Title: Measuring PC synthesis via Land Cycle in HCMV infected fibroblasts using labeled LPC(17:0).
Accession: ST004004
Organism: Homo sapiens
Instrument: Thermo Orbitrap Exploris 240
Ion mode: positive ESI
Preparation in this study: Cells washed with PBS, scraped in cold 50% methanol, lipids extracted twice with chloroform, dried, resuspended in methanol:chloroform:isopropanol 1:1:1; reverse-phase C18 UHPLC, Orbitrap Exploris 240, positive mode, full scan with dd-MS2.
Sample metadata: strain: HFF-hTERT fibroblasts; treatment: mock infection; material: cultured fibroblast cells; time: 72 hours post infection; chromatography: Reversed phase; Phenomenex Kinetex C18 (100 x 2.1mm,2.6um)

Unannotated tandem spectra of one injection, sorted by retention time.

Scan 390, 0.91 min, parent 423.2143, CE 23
strong (>30%): 228.9625 423.2139
medium (5-30%): 51.0552 82.0929 86.1027 87.0622 222.9713 228.8827

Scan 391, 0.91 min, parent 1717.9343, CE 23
strong (>30%): 228.9611
medium (5-30%): 228.9767 271.7862 487.9073 512.5333 1361.7913 1422.3309 1629.7323

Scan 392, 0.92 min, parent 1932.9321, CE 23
strong (>30%): 202.0894 205.7483 249.8571 270.7258 290.0383 409.6128 500.0593 757.2125 797.8568 965.4959 1136.4886 1170.8865 1344.4863

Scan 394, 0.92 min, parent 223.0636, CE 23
strong (>30%): 223.0636
medium (5-30%): 142.1508 193.1270

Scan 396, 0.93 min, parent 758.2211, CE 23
strong (>30%): 281.0511 299.0616 355.0695 415.0370 429.0887 503.1066
medium (5-30%): 149.0456 167.0556 221.0851 228.9581 228.9713 239.0955 295.1030 299.0818 339.0924 341.0188 359.0288 503.1465 758.2282
weak (<5%): 83.0538 196.8082 355.0009

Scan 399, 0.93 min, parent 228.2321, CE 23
strong (>30%): 202.0894 228.2323
medium (5-30%): 79.0113 92.0416 103.8821 105.9079 107.0305

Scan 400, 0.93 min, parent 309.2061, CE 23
strong (>30%): 75.8767 77.9776 110.0405 172.9607 202.0893 270.1314

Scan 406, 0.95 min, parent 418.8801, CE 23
strong (>30%): 105.0235 116.0969 163.8914 185.1206 202.0894 228.9622 236.1849 313.3076 380.1642

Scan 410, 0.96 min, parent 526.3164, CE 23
strong (>30%): 203.0852 228.9615
medium (5-30%): 270.1414 286.8075 294.3684 339.0438

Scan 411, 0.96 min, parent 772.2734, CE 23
strong (>30%): 85.9607 88.9781 138.0913 152.8948 157.1749 172.0991 228.9623 295.1025 355.1616 478.2909 550.0344

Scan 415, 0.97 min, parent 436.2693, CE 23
strong (>30%): 50.9299 65.9058 88.8711 88.9114 132.8479 164.7955 228.9577 228.9706 276.9413 344.7642

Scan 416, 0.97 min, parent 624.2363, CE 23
strong (>30%): 103.8884 107.0083 228.9601 321.8544 362.7297 395.8781 442.3600 590.3974

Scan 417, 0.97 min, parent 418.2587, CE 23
strong (>30%): 112.0171 128.8952 147.1622 202.0893 228.9697 398.8622

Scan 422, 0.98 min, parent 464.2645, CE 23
strong (>30%): 203.0851 228.9646
medium (5-30%): 52.0653 210.2252 248.8201 300.3033 331.4086

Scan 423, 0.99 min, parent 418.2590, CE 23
strong (>30%): 59.4326 134.3699 146.3811 166.7798 211.6653

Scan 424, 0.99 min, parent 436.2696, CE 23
strong (>30%): 98.9524 248.1004 295.2611 328.9170 351.0698

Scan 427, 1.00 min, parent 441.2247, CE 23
strong (>30%): 441.2243
medium (5-30%): 228.9593
weak (<5%): 95.0649 168.8825 228.2537 228.9717 377.6886

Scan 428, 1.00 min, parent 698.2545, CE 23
strong (>30%): 122.9504 221.0842 228.9628 276.1080 295.1035 369.1214 400.6830

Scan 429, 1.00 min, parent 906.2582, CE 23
strong (>30%): 228.9592 228.9753 429.0888
medium (5-30%): 102.0570 180.9377 258.8914 355.0681 366.1942 394.8747 432.1124 511.0728 721.4272 732.3733

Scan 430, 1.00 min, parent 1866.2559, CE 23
strong (>30%): 196.1152 308.0564 370.7617 432.1991 474.3871 556.3373 641.1302 661.8737 771.0818 1165.7107 1432.4314 1562.6108 1739.0697

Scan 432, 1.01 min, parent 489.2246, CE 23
strong (>30%): 489.2251
medium (5-30%): 161.0548 228.9595 228.9717 231.2116 400.9866 456.4405

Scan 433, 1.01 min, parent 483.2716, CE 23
strong (>30%): 57.9104 97.0600 100.0345 228.9688 394.2179

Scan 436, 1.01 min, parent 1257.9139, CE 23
strong (>30%): 202.0779
medium (5-30%): 148.1436 223.2742 443.3729 463.1579 527.1603 624.2250

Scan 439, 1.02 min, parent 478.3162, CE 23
strong (>30%): 74.0527 80.1124 134.9779 432.7315

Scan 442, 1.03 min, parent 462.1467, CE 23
strong (>30%): 202.0774
medium (5-30%): 72.0667 92.1015 294.3563 303.3147 362.2458 369.9432 377.2663 387.7199

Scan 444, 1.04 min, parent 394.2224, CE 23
strong (>30%): 202.0779
medium (5-30%): 63.0478 65.2041 72.1168 118.8066 228.9689 244.3761 253.4554

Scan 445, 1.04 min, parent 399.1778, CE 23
strong (>30%): 399.1779
medium (5-30%): 202.0780
weak (<5%): 94.1310 228.9656

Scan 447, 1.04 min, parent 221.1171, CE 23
strong (>30%): 221.1174
medium (5-30%): 90.9768 202.0780
weak (<5%): 49.7988 58.4611 60.2068 106.3234 125.4373 144.7659

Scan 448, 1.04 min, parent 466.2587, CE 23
strong (>30%): 202.0777
medium (5-30%): 62.9286 90.0398 136.9337 176.0621 228.9667 302.2218 330.3474

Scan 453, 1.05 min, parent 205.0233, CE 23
strong (>30%): 202.0778 205.0234
medium (5-30%): 88.9782 197.8736 203.0837

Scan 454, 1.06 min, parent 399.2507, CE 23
strong (>30%): 202.0779
medium (5-30%): 57.0146 106.0337 203.0814 319.6792 333.1214 333.6810

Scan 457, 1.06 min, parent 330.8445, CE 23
strong (>30%): 98.9492 108.0259 228.9687 275.0425

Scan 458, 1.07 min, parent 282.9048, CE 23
strong (>30%): 73.9538 149.1776

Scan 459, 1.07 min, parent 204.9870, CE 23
strong (>30%): 204.9867
medium (5-30%): 57.0371 68.9888 85.9226 88.9784 101.0713 141.1851

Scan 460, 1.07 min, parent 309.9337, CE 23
strong (>30%): 61.7713 76.3071 80.4473 86.5007 87.6950 124.7186 133.5621 135.0205 170.3652 228.9644 250.9202

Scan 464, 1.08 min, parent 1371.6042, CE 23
strong (>30%): 228.9685 326.1238 690.3297 856.4625 898.1839 967.6802

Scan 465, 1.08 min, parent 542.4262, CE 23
strong (>30%): 96.9121 99.0464 155.0323 188.9501 383.0283

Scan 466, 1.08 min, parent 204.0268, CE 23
strong (>30%): 204.0267
medium (5-30%): 84.0834 87.9818 194.0908

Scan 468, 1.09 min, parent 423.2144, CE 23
strong (>30%): 423.2135
medium (5-30%): 81.0997 127.9715 167.7981 286.8141

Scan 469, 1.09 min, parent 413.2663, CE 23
strong (>30%): 413.2659
medium (5-30%): 58.9427 66.0641 110.8741 332.6664 337.2972

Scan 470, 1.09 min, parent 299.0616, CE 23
strong (>30%): 53.9521 75.8848 107.0285 225.1282 228.9636 299.0617

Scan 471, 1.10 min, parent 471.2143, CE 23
strong (>30%): 228.9624 471.2145
medium (5-30%): 98.0743 110.0346 158.8996 190.2186 213.9163

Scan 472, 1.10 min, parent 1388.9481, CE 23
strong (>30%): 321.3324 596.5961 767.6109 771.4811 1128.3688 1195.6658

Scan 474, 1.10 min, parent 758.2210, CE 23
strong (>30%): 281.0509 299.0617 355.0701 359.0284 415.0365 429.0887 503.1074
medium (5-30%): 149.0448 167.0555 202.0893 221.0844 225.0432 228.9637 239.0941 295.1023 341.0184
weak (<5%): 80.9479 84.0460 344.9768 369.1224 475.0015 624.2704

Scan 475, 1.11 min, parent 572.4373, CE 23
strong (>30%): 203.0859
medium (5-30%): 79.9236 127.9907 155.9614 210.9659 326.6506

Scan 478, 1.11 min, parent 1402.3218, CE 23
strong (>30%): 228.9659 234.8986 239.2084 249.8646 332.0294 398.9391 415.6694 624.2056

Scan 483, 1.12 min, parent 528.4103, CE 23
strong (>30%): 65.0272 133.0859 168.9023 192.0343 228.9677 275.1901 288.9898 297.6964 317.9026 365.1581 375.2752

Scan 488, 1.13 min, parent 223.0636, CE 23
strong (>30%): 223.0634
medium (5-30%): 61.0587 180.8962 202.0894

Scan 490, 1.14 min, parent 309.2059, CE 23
strong (>30%): 56.6419 57.3844 97.8436 103.2927 103.6605 119.2991 202.0894

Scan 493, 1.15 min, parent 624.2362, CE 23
strong (>30%): 97.8674 100.3721 103.6095 108.5612 116.3186 127.9032 128.5770 149.5175 171.5898 228.9689 251.6097 288.3823 303.4713

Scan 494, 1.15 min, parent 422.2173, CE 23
strong (>30%): 228.9707
medium (5-30%): 130.8443 196.0522 214.9256 228.9553 232.1602 267.0579

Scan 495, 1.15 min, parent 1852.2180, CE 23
strong (>30%): 180.5429 192.6288 203.5674 204.2185 210.0291 215.5562 255.3691 403.9909 539.4974 547.4047 1015.2389

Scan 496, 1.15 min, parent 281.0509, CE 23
strong (>30%): 131.9178 281.0504

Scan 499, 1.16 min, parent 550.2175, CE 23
strong (>30%): 198.0981 210.7510 228.9657 307.9216 404.8444 521.6523

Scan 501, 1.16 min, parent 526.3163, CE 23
strong (>30%): 202.0895 228.9681
medium (5-30%): 110.0515 281.1283 338.1010 393.2656 406.9115

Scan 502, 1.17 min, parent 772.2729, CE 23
strong (>30%): 97.1059 97.9018 202.0892 228.9639 330.0724 369.1210 461.7677

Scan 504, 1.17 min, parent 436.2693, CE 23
strong (>30%): 73.9213 87.9848 125.9229 228.9595 228.9731 323.7364

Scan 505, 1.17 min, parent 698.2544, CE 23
strong (>30%): 88.9782 103.0451 194.0114 202.0894 221.0843 228.9646 384.9792 645.6702 655.8144 696.0375

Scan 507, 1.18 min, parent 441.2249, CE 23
strong (>30%): 441.2243
weak (<5%): 160.0566 234.0686 372.4220 421.2444

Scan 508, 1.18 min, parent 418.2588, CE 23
strong (>30%): 57.0218 58.8930 169.8182 222.1765 403.1770
